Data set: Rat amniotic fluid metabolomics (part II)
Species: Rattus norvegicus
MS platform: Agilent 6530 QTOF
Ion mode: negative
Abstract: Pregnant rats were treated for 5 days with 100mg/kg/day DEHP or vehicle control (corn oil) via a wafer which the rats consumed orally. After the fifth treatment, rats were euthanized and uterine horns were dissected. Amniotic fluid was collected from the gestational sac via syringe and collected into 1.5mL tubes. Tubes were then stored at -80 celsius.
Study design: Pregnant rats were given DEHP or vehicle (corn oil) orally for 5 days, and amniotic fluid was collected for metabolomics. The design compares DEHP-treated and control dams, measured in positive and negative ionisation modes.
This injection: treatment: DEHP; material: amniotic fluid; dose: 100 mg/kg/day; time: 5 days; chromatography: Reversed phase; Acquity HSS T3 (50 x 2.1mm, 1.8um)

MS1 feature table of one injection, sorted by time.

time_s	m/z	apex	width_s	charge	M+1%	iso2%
1361	453.170	3.6e3	4	-	-	-
1361	313.170	3.6e3	27	-	-	-
1361	715.418	3.3e3	3	1	43	-
1361	733.402	3.0e3	2	-	-	-
1361	723.374	3.0e3	3	-	-	-
1361	714.399	2.9e3	2	-	-	-
1361	725.375	2.0e3	3	-	-	-
1361	826.596	2.0e3	4	1	58	-
1361	490.165	1.9e3	5	-	-	-
1361	459.136	1.4e3	10	-	-	-
1361	431.184	1.3e3	4	-	-	-
1361	722.444	1.3e3	3	-	-	-
1361	491.162	1.2e3	5	-	-	-
1361	655.136	1.1e3	4	-	-	-
1361	369.126	9.9e2	3	-	-	-
1361	851.397	9.8e2	2	-	-	-
1362	451.164	4.0e3	3	-	-	-
1362	441.135	3.3e3	4	-	-	-
1362	439.208	3.1e3	4	-	-	-
1362	422.134	3.0e3	3	-	-	-
1362	735.413	2.8e3	4	1	50	-
1362	734.414	2.8e3	3	-	-	-
1362	401.291	2.5e3	3	1	27	-
1362	630.460	2.2e3	3	1	62	-
1362	691.421	2.0e3	2	-	-	-
1362	699.370	1.6e3	2	-	-	-
1362	569.163	1.6e3	4	-	-	-
1362	690.397	1.5e3	3	-	-	-
1362	423.154	1.5e3	3	-	-	-
1362	434.189	1.5e3	4	-	-	-
1362	480.166	9.9e2	2	-	-	-
1362	430.162	9.6e2	3	-	-	-
1362	477.180	3.9e3	3	-	-	-
1362	432.166	2.6e3	3	-	-	-
1362	337.194	2.3e3	3	-	-	-
1362	711.414	2.2e3	3	-	-	-
1362	605.454	2.2e3	3	-	-	-
1362	315.211	1.9e3	3	-	-	-
1362	502.173	1.8e3	3	-	-	-
1362	311.325	1.7e3	45	-	-	-
1362	667.421	1.3e3	2	-	-	-
1362	675.371	9.5e2	3	-	-	-
1362	188.904	9.1e2	11	-	-	-
1363	431.316	2.6e3	4	-	-	-
1363	417.137	2.3e3	2	-	-	-
1363	408.162	2.1e3	3	-	-	-
1363	545.163	1.6e3	3	-	-	-
1363	483.183	1.2e3	10	-	-	-
1363	495.151	1.1e3	3	-	-	-
1363	613.151	9.5e2	3	-	-	-
1363	803.415	9.2e2	5	-	-	-
1363	409.189	3.8e3	3	-	-	-
1363	419.316	1.1e3	12	-	-	-
1364	594.377	1.2e3	4	-	-	-
1364	369.130	1.1e3	2	-	-	-
1364	194.924	1.0e3	25	-	-	-
1365	433.332	3.4e3	4	1	23	-
1365	501.323	1.3e3	4	-	-	-
1365	431.190	1.3e3	9	-	-	-
1365	232.916	1.2e3	6	-	-	-
1365	148.935	1.2e3	5	-	-	-
1365	182.901	1.1e3	3	-	-	-
1365	267.233	4.3e3	3	1	19	-
1365	173.928	3.3e3	5	-	-	-
1365	138.893	1.8e3	5	-	-	-
1365	372.902	1.4e3	7	-	-	-
1365	440.892	1.2e3	4	-	-	-
1365	165.894	1.2e3	5	-	-	-
1365	812.454	1.1e3	5	-	-	-
1365	149.918	1.0e3	7	-	-	-
1365	316.944	9.9e2	5	-	-	-
1365	130.878	9.7e2	6	-	-	-
1366	129.937	2.8e3	6	-	-	-
1366	310.930	2.3e3	7	-	-	-
1366	304.913	1.9e3	6	-	-	-
1366	171.139	1.1e3	7	-	-	-
1366	446.904	1.0e3	6	-	-	-
1366	503.170	9.3e2	8	-	-	-
1366	102.946	3.4e3	7	-	-	-
1366	492.117	1.5e3	5	-	-	-
1366	201.887	1.2e3	4	-	-	-
1366	207.836	9.6e2	5	-	-	-
1367	371.237	2.7e3	5	-	-	-
1367	504.155	2.2e3	7	-	-	-
1367	802.423	1.6e3	10	-	-	-
1367	804.423	1.5e3	7	1	53	-
1367	494.110	1.5e3	6	-	-	-
1367	816.440	1.3e3	11	1	49	-
1367	162.932	1.1e3	11	-	-	-
1367	182.899	1.0e3	5	-	-	-
1367	192.928	2.3e3	7	-	-	-
1367	398.234	2.3e3	3	-	-	-
1367	661.521	1.8e3	6	-	-	-
1367	365.225	1.6e3	2	-	-	-
1367	440.889	1.5e3	6	-	-	-
1367	517.156	1.3e3	11	-	-	-
1367	387.206	1.3e3	2	-	-	-
1367	159.947	1.3e3	7	-	-	-
1367	508.126	1.2e3	6	-	-	-
1367	527.191	1.1e3	3	-	-	-
